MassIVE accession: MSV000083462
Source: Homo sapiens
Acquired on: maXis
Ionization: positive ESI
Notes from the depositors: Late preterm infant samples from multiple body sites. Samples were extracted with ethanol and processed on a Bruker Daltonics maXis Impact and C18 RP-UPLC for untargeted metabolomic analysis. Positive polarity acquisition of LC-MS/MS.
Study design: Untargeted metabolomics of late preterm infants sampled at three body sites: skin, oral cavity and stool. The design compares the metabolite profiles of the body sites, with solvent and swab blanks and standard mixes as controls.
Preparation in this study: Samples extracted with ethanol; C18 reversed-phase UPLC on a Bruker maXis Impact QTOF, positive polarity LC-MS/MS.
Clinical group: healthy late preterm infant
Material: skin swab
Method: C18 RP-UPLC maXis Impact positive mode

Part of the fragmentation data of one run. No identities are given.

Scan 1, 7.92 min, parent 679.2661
#1 677.4954   44
#2 367.1537   4
#3 366.1478   23
#4 365.1450   100
#5 338.1164   9
#6 337.1134   48

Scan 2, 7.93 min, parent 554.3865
#1 554.3836   100
#2 552.3718   3
#3 551.4014   3
#4 551.3508   4
#5 337.1129   3
#6 331.2184   3

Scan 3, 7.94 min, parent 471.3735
#1 471.3742   100
#2 469.3362   6
#3 454.3475   5
#4 437.3569   14
#5 169.0917   5
#6 135.1228   6

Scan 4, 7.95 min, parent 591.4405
#1 591.4455   5
#2 589.4420   61
#3 429.3846   3
#4 413.3815   6
#5 412.3753   32
#6 411.3725   100

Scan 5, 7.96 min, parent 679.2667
#1 677.4958   62
#2 367.1511   3
#3 366.1484   23
#4 365.1437   100
#5 338.1164   10
#6 337.1128   53

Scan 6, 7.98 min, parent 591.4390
#1 591.4469   6
#2 589.4429   57
#3 429.3857   5
#4 413.3775   5
#5 412.3765   35
#6 411.3716   100
#7 393.3547   2
#8 337.1152   3

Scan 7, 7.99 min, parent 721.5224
#1 721.5234   100
#2 719.5280   2
#3 719.4753   3
#4 718.4357   1
#5 337.1149   2
#6 307.2714   2
#7 184.0757   2

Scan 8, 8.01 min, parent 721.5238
#1 721.5220   100
#2 719.4820   4
#3 719.4238   3
#4 365.1471   3
#5 337.1100   3
#6 184.0770   7

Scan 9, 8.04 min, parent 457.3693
#1 455.3612   100
#2 440.3714   6
#3 439.3676   13
#4 438.3515   6
#5 437.3504   17
#6 422.3586   23
#7 421.3549   53
#8 419.3454   6
#9 403.3459   5
#10 215.1464   6
#11 163.1492   4
#12 135.1212   6
#13 133.1060   7
#14 109.1045   4

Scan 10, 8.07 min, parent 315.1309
#1 150.0663   12
#2 149.0643   100
#3 149.0310   3
#4 105.0365   31

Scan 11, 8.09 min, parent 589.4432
#1 589.4423   100
#2 587.4181   2
#3 587.3552   1
#4 558.0275   3
#5 429.3773   3
#6 413.3814   2
#7 412.3764   11
#8 411.3741   47
#9 337.1129   2
#10 283.2677   3

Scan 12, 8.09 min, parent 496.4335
#1 494.5796   100
#2 494.3439   28
#3 493.3388   67
#4 441.2174   52
#5 439.2037   22
#6 385.1529   34
#7 366.2143   16
#8 365.1980   35
#9 133.0885   32
#10 105.0352   17
#11 89.0647   17

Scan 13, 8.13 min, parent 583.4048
#1 583.4044   100
#2 581.3744   2
#3 580.3915   2
#4 558.0311   2
#5 267.1624   1

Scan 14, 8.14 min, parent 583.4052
#1 583.4047   100
#2 581.4076   2
#3 581.2828   1
#4 580.9027   2
#5 580.3867   2
#6 267.1573   2
#7 186.1316   2
#8 175.1387   1

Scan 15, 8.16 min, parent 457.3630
#1 457.3601   100
#2 455.3638   17
#3 437.3495   6
#4 422.3552   4
#5 421.3549   7
#6 233.1984   2
#7 189.1712   2
#8 175.1526   2
#9 149.0635   4

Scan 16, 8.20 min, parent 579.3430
#1 449.2043   9
#2 393.1397   6
#3 319.0660   14
#4 264.0042   10
#5 263.0015   100
#6 244.9904   23
#7 237.0586   9
#8 235.0063   36
#9 219.0111   8
#10 216.9944   6
#11 199.0061   11
#12 180.9944   47
#13 162.9820   7
#14 152.9985   6

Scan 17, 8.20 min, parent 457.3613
#1 457.3598   100
#2 455.3524   7
#3 437.3493   3
#4 421.3542   3
#5 217.0367   3
#6 199.0305   13
#7 171.0328   2
#8 153.0248   5
#9 149.0636   3
#10 127.0417   3

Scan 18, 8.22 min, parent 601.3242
#1 601.3235   100
#2 546.2639   4
#3 545.2614   16
#4 528.2514   5
#5 527.2501   16
#6 501.2670   4
#7 499.2528   10
#8 471.1857   9
#9 443.1896   3
#10 316.1071   5
#11 315.1039   37
#12 259.0408   15
#13 179.0729   13
#14 177.0329   3

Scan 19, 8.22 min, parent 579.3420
#1 449.2009   7
#2 393.1391   7
#3 319.0643   16
#4 264.0040   10
#5 263.0017   100
#6 244.9911   20
#7 237.0587   10
#8 235.0059   35
#9 219.0105   9
#10 216.9950   7
#11 199.0053   9
#12 180.9946   48
#13 162.9826   8
#14 152.9999   6

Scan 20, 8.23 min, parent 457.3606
#1 457.3589   100
#2 455.3412   3
#3 437.3413   3
#4 217.0489   3
#5 199.0278   23
#6 171.0331   3
#7 153.0256   5
#8 149.0672   7
#9 133.1002   3
#10 127.0417   7
#11 125.0240   3

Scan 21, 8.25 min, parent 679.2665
#1 637.3224   4
#2 582.2592   2
#3 581.2578   7
#4 367.1518   3
#5 366.1470   23
#6 365.1450   100
#7 338.1157   10
#8 337.1122   50

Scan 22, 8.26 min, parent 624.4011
#1 622.0416   100
#2 558.0283   4
#3 540.0170   11
#4 478.0003   4
#5 476.0047   2

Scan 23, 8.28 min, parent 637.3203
#1 637.3174   40
#2 635.4235   5
#3 583.2699   5
#4 582.2577   35
#5 581.2546   100
#6 526.1943   7
#7 525.1906   34
#8 469.1291   4
#9 394.0945   8
#10 393.0957   33
#11 337.0311   21
#12 325.2086   6
#13 295.1169   4
#14 147.1181   6

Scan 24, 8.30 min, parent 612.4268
#1 612.4239   100
#2 609.9282   3
#3 609.4235   4
#4 411.3680   2
#5 269.1393   2

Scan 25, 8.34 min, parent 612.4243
#1 612.4243   100
#2 609.9218   1
#3 609.4431   1
#4 609.3604   2
#5 561.2600   2
#6 505.3422   1
#7 389.1799   1
#8 333.1147   1
#9 317.1737   1
#10 315.1020   3
#11 283.2689   3
#12 259.0497   1

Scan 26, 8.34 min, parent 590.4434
#1 588.4310   50
#2 587.4252   100
#3 397.2368   7
#4 379.2205   10
#5 215.1364   6
#6 180.9952   7
#7 176.1393   7
#8 157.1264   9
#9 143.0399   10
#10 125.0273   6
#11 117.0950   18
#12 115.0804   5
#13 108.0914   7
#14 99.0819   5

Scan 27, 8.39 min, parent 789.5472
#1 789.5483   100
#2 787.5422   2
#3 786.6038   1
#4 551.3269   2
#5 475.3239   3
#6 365.1435   4
#7 337.1130   4
#8 311.2885   2
#9 310.2875   2
#10 309.2819   2

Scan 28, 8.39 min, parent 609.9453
#1 608.4252   11
#2 607.9172   19
#3 607.4092   39
#4 606.9044   100
#5 606.4104   55
#6 365.1461   10
#7 180.9946   8
#8 175.1378   8
#9 117.0937   11

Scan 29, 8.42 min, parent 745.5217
#1 745.5215   100
#2 743.5192   1
#3 743.4268   1
#4 742.4869   1
#5 365.1399   1
#6 310.2783   1
#7 309.2867   1

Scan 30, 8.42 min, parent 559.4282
#1 559.4275   100
#2 557.4244   4

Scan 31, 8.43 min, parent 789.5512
#1 789.5480   100
#2 787.9578   3
#3 787.4656   3
#4 477.3463   4
#5 446.2561   3
#6 445.2466   3
#7 365.1396   5
#8 337.1087   7
#9 184.0777   3

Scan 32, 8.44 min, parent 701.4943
#1 701.4947   100
#2 699.7946   1
#3 699.4928   1
#4 699.4136   1
#5 365.1461   1
#6 311.3010   1
#7 310.2887   2
#8 184.0778   14

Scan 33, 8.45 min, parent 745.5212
#1 745.5218   100
#2 743.5214   5
#3 365.1386   4
#4 337.1139   4
#5 184.0759   5

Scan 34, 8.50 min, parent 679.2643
#1 367.1436   3
#2 366.1467   23
#3 365.1435   100
#4 339.1162   3
#5 338.1153   9
#6 337.1117   45
#7 309.2877   2

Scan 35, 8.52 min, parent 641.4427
#1 641.4471   100
#2 639.4225   3
#3 638.4840   2
#4 337.1121   10
#5 326.2187   3
#6 325.2067   13
#7 117.0914   3

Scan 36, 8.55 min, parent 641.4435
#1 641.4451   100
#2 639.4012   2
#3 638.4344   2
#4 389.2568   1
#5 337.1088   7
#6 325.2034   5
#7 313.2022   1
#8 305.1582   1
#9 175.1346   1
#10 117.0944   2

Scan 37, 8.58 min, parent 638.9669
#1 637.4497   17
#2 637.4075   17
#3 637.3704   20
#4 505.3466   21
#5 447.3083   21
#6 389.2523   13
#7 337.1125   100
#8 325.2035   74
#9 303.1455   14
#10 186.1285   18
#11 117.0965   24

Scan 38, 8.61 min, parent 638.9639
#1 637.4370   23
#2 635.4322   18
#3 447.2915   25
#4 338.1110   18
#5 337.1118   100
#6 325.2036   81
#7 175.1324   21
#8 157.1146   24
#9 117.0958   23

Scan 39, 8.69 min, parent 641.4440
#1 641.4438   100
#2 639.8890   2
#3 639.3677   2
#4 338.1163   3
#5 337.1111   9
#6 326.2050   3
#7 325.2032   14

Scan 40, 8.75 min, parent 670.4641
#1 670.4674   100
#2 668.4166   2
#3 667.5208   3
#4 667.4087   4
#5 505.3449   2
#6 365.1422   1
#7 337.1121   2
#8 325.2049   2

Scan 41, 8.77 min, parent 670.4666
#1 670.4668   100
#2 668.5314   1
#3 668.4291   1
#4 667.5178   1
#5 667.4347   2
#6 621.4193   1
#7 563.3891   1
#8 505.3352   1
#9 447.3002   1
#10 389.2639   1
#11 365.1421   2
#12 337.1129   1
#13 325.2047   1
#14 117.0943   1

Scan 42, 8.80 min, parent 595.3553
#1 595.3546   100
#2 593.3421   17
#3 539.2902   15
#4 537.2757   5
#5 465.2206   4
#6 337.1100   5
#7 261.1363   4
#8 163.0816   4

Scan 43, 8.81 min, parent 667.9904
#1 665.5084   44
#2 621.4316   44
#3 563.3943   46
#4 505.3476   73
#5 389.2605   38
#6 365.1412   100
#7 331.2120   44
#8 325.2071   57
#9 313.1990   60
#10 255.1614   50
#11 233.1756   35
#12 186.1283   34
#13 175.1375   46
#14 117.0937   70

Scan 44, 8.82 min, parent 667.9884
#1 665.4540   40
#2 563.3870   44
#3 505.3484   51
#4 447.2970   64
#5 389.2571   79
#6 365.1405   100
#7 325.2070   76
#8 186.1281   79
#9 175.1353   49
#10 157.1096   39
#11 117.0890   43
#12 99.0839   58

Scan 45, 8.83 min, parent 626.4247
#1 626.4203   7
#2 624.0438   25
#3 623.0421   100
#4 622.0344   4
#5 559.0295   3
#6 542.0161   2
#7 541.0170   11
#8 540.0137   2
#9 479.0002   3

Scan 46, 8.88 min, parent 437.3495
#1 437.3478   100
#2 420.3420   2
#3 419.3363   5
#4 287.2370   3
#5 245.1939   1
#6 235.1675   2
#7 231.1455   1
#8 175.1543   1
#9 161.1418   1
#10 159.1202   1
#11 149.1353   2
#12 149.0966   2
#13 137.1347   1
#14 135.1114   2

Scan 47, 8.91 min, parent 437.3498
#1 437.3495   100
#2 423.3636   5
#3 419.3421   3
#4 287.2443   11
#5 235.1739   6
#6 233.1978   6
#7 191.1814   5
#8 189.1671   9
#9 177.1671   5
#10 137.1334   4
#11 135.1198   6
#12 133.1033   4
#13 123.1195   4
#14 121.1037   4

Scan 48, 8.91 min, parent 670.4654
#1 670.4653   100
#2 668.9556   3
#3 668.4313   4
#4 667.4123   8
#5 407.2029   3
#6 365.1421   7
#7 325.2014   4
#8 264.2693   3
#9 215.0228   3
#10 197.0120   4
#11 169.0198   3
#12 115.0767   3

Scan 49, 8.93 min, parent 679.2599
#1 367.1487   4
#2 366.1462   27
#3 365.1423   100
#4 338.1135   12
#5 337.1108   56
#6 175.1354   2

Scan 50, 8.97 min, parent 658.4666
#1 656.9492   11
#2 656.4412   35
#3 655.9425   89
#4 655.4387   100
#5 633.4252   3
#6 632.4448   4
#7 445.2876   5
#8 337.1117   4
#9 311.1857   3
#10 117.0921   5
#11 115.0800   9

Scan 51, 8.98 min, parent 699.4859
#1 699.4868   100
#2 680.6641   1
#3 622.4355   1
#4 564.3901   1
#5 563.3873   1
#6 505.3335   1
#7 447.2985   1
#8 389.2545   1
#9 384.3354   1
#10 337.1143   1
#11 233.1789   1
#12 184.0778   2
#13 175.1355   1
#14 117.0936   1

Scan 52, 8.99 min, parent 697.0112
#1 694.4659   61
#2 679.4804   59
#3 621.4138   45
#4 563.3806   47
#5 505.3463   88
#6 447.2982   88
#7 390.2617   38
#8 389.2544   77
#9 337.1083   99
#10 313.2024   62
#11 233.1801   55
#12 186.1286   57
#13 175.1374   100
#14 117.0953   58

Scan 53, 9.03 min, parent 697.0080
#1 694.4644   62
#2 693.4613   100
#3 680.6633   55
#4 679.4832   63
#5 563.3856   78
#6 505.3493   74
#7 447.3045   48
#8 401.3531   41
#9 389.2617   50
#10 384.3376   91
#11 337.1086   60
#12 313.2055   43
#13 186.1300   70
#14 117.0922   97

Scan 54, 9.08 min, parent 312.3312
#1 312.3308   28
#2 217.1634   5
#3 150.0674   7
#4 149.0624   100
#5 118.9692   5
#6 116.9730   6
#7 105.0373   33

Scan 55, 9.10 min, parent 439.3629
#1 439.3647   100
#2 329.2631   5
#3 287.2411   6
#4 233.1951   6
#5 233.1555   5
#6 163.1148   5
#7 149.0972   6
#8 135.1176   8
#9 121.1044   9
#10 109.1032   6
#11 95.0877   7

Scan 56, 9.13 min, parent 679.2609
#1 677.4490   5
#2 646.6345   2
#3 645.6393   12
#4 382.3897   3
#5 381.3913   10
#6 367.1499   3
#7 366.1454   26
#8 365.1419   100
#9 364.3639   3
#10 338.1140   14
#11 337.1106   52

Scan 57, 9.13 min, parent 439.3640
#1 439.3652   100
#2 437.3547   19
#3 121.1010   15

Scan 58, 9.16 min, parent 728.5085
#1 728.5076   100
#2 724.9709   1
#3 724.7971   1
#4 621.4160   1
#5 563.3871   1
#6 505.3449   1
#7 447.2976   1
#8 389.2529   1
#9 337.1122   1
#10 331.2146   1
#11 186.1307   1
#12 184.0763   8
#13 157.1257   1
#14 117.0949   1

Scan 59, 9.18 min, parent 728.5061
#1 728.5068   100
#2 725.9661   1
#3 725.4747   1
#4 724.9838   2
#5 679.4616   1
#6 621.4347   1
#7 505.3436   1
#8 447.2942   1
#9 389.2571   2
#10 331.2130   1
#11 186.1294   2
#12 184.0776   5
#13 175.1348   2
#14 117.0930   1

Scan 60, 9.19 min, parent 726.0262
#1 724.4812   56
#2 724.4066   65
#3 723.4036   100
#4 679.4761   39
#5 621.4290   42
#6 563.3876   46
#7 506.3478   44
#8 505.3441   57
#9 447.2951   73
#10 389.2545   81
#11 215.1445   35
#12 186.1286   39
#13 175.1365   45
#14 117.0922   43

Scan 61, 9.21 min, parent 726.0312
#1 724.4750   58
#2 723.4026   77
#3 679.4654   46
#4 621.4271   79
#5 563.3868   73
#6 505.3488   59
#7 447.2947   100
#8 389.2573   73
#9 337.1128   69
#10 331.2134   42
#11 313.2049   57
#12 233.1782   40
#13 186.1255   48
#14 117.0942   50

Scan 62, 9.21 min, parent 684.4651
#1 684.4612   100
#2 681.4183   5
#3 680.9468   11
#4 646.6437   10
#5 645.6354   16
#6 382.3989   9
#7 381.3947   17
#8 367.1512   18
#9 366.1465   21
#10 365.1429   25
#11 339.1097   8
#12 338.1140   17
#13 337.1065   14

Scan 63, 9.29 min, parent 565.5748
#1 565.5704   9
#2 328.3373   7
#3 327.3434   39
#4 311.3161   13
#5 310.3159   100
#6 309.3352   14
#7 300.3101   9
#8 299.3112   23
#9 283.2846   19
#10 282.2832   85
#11 281.2981   19

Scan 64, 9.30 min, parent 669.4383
#1 669.4368   100
#2 667.4048   18
#3 647.4420   4
#4 646.9405   8
#5 646.4286   6
#6 366.1441   5
#7 365.1445   9
#8 325.2013   6
#9 282.2863   5
#10 264.2709   20
#11 250.2554   4

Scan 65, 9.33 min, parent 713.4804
#1 713.4816   100
#2 711.4396   8
#3 690.4742   6
#4 563.3827   6
#5 561.3688   4
#6 505.3391   6
#7 447.2972   7
#8 445.2862   8
#9 389.2618   5
#10 387.2371   5
#11 337.1113   9
#12 233.1795   7
#13 175.1357   5
#14 115.0775   13

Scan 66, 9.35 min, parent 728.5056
#1 728.5057   100
#2 726.9957   10
#3 726.4810   8
#4 337.1148   6
#5 184.0753   54

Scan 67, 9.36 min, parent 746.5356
#1 737.5126   37
#2 679.4706   40
#3 621.4244   62
#4 564.3845   41
#5 563.3844   71
#6 505.3410   89
#7 447.2994   100
#8 389.2567   76
#9 331.2159   33
#10 313.2061   34
#11 186.1275   48
#12 184.0768   32
#13 175.1364   60
#14 117.0933   76

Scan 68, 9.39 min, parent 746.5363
#1 737.5108   34
#2 679.4695   47
#3 621.4252   65
#4 564.3860   29
#5 563.3820   78
#6 505.3436   81
#7 447.3000   100
#8 389.2558   73
#9 331.2149   28
#10 313.2028   32
#11 233.1790   33
#12 186.1277   37
#13 175.1363   61
#14 117.0932   71

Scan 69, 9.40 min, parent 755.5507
#1 679.4678   27
#2 622.4327   20
#3 621.4287   28
#4 563.3831   41
#5 505.3359   48
#6 447.2958   40
#7 389.2586   34
#8 313.2072   21
#9 233.1798   22
#10 184.0754   100
#11 175.1370   22
#12 157.1047   33
#13 117.0935   42
#14 115.0775   30

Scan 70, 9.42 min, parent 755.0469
#1 679.4604   33
#2 621.4197   45
#3 563.3874   51
#4 506.3487   35
#5 505.3437   75
#6 448.3030   35
#7 447.2986   40
#8 389.2571   91
#9 186.1269   39
#10 184.0779   100
#11 175.1344   42
#12 157.1091   40
#13 117.0936   40
#14 99.0842   31

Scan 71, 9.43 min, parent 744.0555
#1 737.5184   28
#2 679.4722   59
#3 621.4261   54
#4 563.3850   70
#5 505.3421   83
#6 447.2975   100
#7 389.2556   82
#8 387.2412   28
#9 331.2139   30
#10 313.2027   42
#11 175.1367   67
#12 157.1058   35
#13 117.0932   82
#14 115.0779   64

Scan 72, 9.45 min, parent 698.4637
#1 698.4589   100
#2 695.5015   3
#3 680.6631   11
#4 675.4509   5
#5 665.6075   4
#6 384.3265   4
#7 282.2819   10

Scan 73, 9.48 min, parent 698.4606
#1 698.4572   100
#2 695.4758   4
#3 680.6470   7
#4 675.9565   5
#5 675.4487   6
#6 401.3585   5
#7 384.3301   4
#8 296.3074   4
#9 283.2851   4
#10 282.2773   5

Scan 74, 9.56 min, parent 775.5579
#1 737.5136   49
#2 679.4679   49
#3 622.4318   21
#4 621.4236   46
#5 563.3814   66
#6 505.3381   73
#7 447.2994   100
#8 389.2541   76
#9 186.1257   38
#10 175.1364   47
#11 157.1250   21
#12 157.1065   24
#13 117.0936   69
#14 115.0780   26

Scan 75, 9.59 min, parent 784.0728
#1 737.5018   38
#2 679.4658   46
#3 621.4209   49
#4 563.3853   87
#5 505.3402   65
#6 447.2994   60
#7 389.2550   100
#8 337.1087   38
#9 313.2053   28
#10 233.1751   39
#11 186.1279   32
#12 175.1372   46
#13 117.0934   60
#14 99.0822   27

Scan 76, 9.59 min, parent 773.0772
#1 737.5111   43
#2 679.4708   62
#3 621.4296   65
#4 563.3822   82
#5 505.3405   88
#6 447.2980   100
#7 389.2550   84
#8 331.2150   29
#9 233.1788   41
#10 186.1290   33
#11 175.1356   57
#12 157.1222   27
#13 117.0934   82
#14 115.0778   33

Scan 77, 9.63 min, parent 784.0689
#1 737.5150   56
#2 679.4653   67
#3 622.4290   50
#4 621.4253   100
#5 563.3777   86
#6 505.3434   80
#7 447.2972   69
#8 389.2531   78
#9 233.1765   80
#10 184.0806   55
#11 175.1374   81
#12 117.0940   78
#13 115.0773   51
#14 99.0828   34

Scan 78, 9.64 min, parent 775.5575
#1 737.5105   59
#2 679.4650   62
#3 621.4259   63
#4 563.3817   79
#5 561.3730   38
#6 505.3417   100
#7 447.2977   94
#8 389.2549   83
#9 331.2137   38
#10 233.1787   45
#11 186.1268   39
#12 175.1360   67
#13 117.0930   76
#14 115.0782   55

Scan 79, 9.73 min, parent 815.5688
#1 815.5694   100
#2 679.4624   2
#3 621.4196   2
#4 563.3828   2
#5 505.3449   2
#6 447.3035   2
#7 390.2667   1
#8 389.2557   1
#9 387.2428   2
#10 337.1143   2
#11 244.1658   1
#12 186.1262   2
#13 157.1246   1
#14 117.0922   3

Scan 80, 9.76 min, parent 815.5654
#1 815.5690   100
#2 737.5120   1
#3 679.4691   1
#4 563.3852   1
#5 505.3390   2
#6 448.3034   1
#7 447.2971   2
#8 389.2562   1
#9 337.1068   1
#10 233.1751   1
#11 186.1276   1
#12 175.1366   2
#13 157.1237   1
#14 117.0926   1

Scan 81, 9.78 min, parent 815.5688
#1 815.5700   100
#2 795.5541   1
#3 737.4935   1
#4 679.4631   2
#5 621.4251   2
#6 563.3854   1
#7 505.3389   1
#8 447.3041   1
#9 389.2536   1
#10 337.1097   1
#11 244.1684   1
#12 186.1294   2
#13 175.1342   1
#14 117.0933   1

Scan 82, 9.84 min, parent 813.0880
#1 796.5617   38
#2 737.5088   65
#3 679.4710   79
#4 621.4192   54
#5 563.3886   51
#6 506.3454   33
#7 505.3402   85
#8 447.2965   71
#9 389.2419   43
#10 371.2458   34
#11 337.1077   100
#12 331.2122   39
#13 186.1246   75
#14 117.0926   52

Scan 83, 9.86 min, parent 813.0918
#1 795.5567   25
#2 738.5070   24
#3 737.5099   44
#4 679.4664   48
#5 621.4261   50
#6 563.3826   60
#7 505.3442   27
#8 447.2967   70
#9 337.1110   100
#10 233.1772   40
#11 186.1258   39
#12 175.1372   39
#13 117.0930   24

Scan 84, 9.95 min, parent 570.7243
#1 570.7244   100
#2 203.0935   5
#3 174.0787   5

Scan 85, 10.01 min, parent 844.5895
#1 844.5892   100
#2 842.1099   1
#3 679.4669   2
#4 621.4313   1
#5 564.3846   1
#6 563.3829   3
#7 505.3383   3
#8 447.2967   2
#9 389.2540   1
#10 186.1257   2
#11 175.1345   1
#12 117.0923   1
#13 115.0780   1
#14 99.0811   1

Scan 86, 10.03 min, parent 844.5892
#1 844.5893   100
#2 842.5643   1
#3 795.5535   3
#4 737.5107   1
#5 680.4704   1
#6 679.4648   1
#7 622.4232   1
#8 563.3815   2
#9 505.3344   1
#10 447.3041   2
#11 389.2545   1
#12 233.1756   1
#13 175.1361   2
#14 117.0950   1

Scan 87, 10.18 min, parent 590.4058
#1 590.4030   100
#2 588.8678   2
#3 588.7119   1
#4 539.2952   1
#5 505.3418   2
#6 447.2934   2
#7 365.1500   1
#8 249.0664   2
#9 204.0967   2
#10 203.0902   4
#11 175.0752   2
#12 174.0742   2

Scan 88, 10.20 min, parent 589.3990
#1 589.3928   100
#2 586.0496   24
#3 563.3792   24
#4 558.0228   58
#5 249.0681   13
#6 233.1180   19
#7 232.1197   19
#8 204.0932   17
#9 203.0948   23
#10 186.1234   14
#11 175.0732   17
#12 174.0747   33
#13 155.0789   18
#14 154.0621   14

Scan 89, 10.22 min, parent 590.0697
#1 590.0690   100
#2 505.3442   2
#3 409.2734   1
#4 389.2643   2
#5 307.1070   1
#6 261.1380   2
#7 249.0657   2
#8 232.1153   3
#9 204.0893   1
#10 203.0973   3
#11 175.1362   1
#12 175.0715   2
#13 174.0741   2
#14 155.0804   2

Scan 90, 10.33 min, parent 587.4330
#1 559.0313   15
#2 558.0182   100
#3 393.9801   12
#4 261.1373   11
#5 233.1793   12
#6 176.1379   14
#7 175.1356   23
#8 174.0762   14
#9 155.0814   13
#10 117.0922   40
#11 115.0768   28
#12 99.0839   12

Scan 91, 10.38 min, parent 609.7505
#1 609.7500   100
#2 505.3412   2
#3 448.2967   1
#4 438.2868   1
#5 389.2573   1
#6 307.1163   1
#7 305.0924   2
#8 262.1351   1
#9 249.0660   2
#10 233.1182   1
#11 232.1173   2
#12 204.0887   1
#13 203.0918   1
#14 175.0736   1
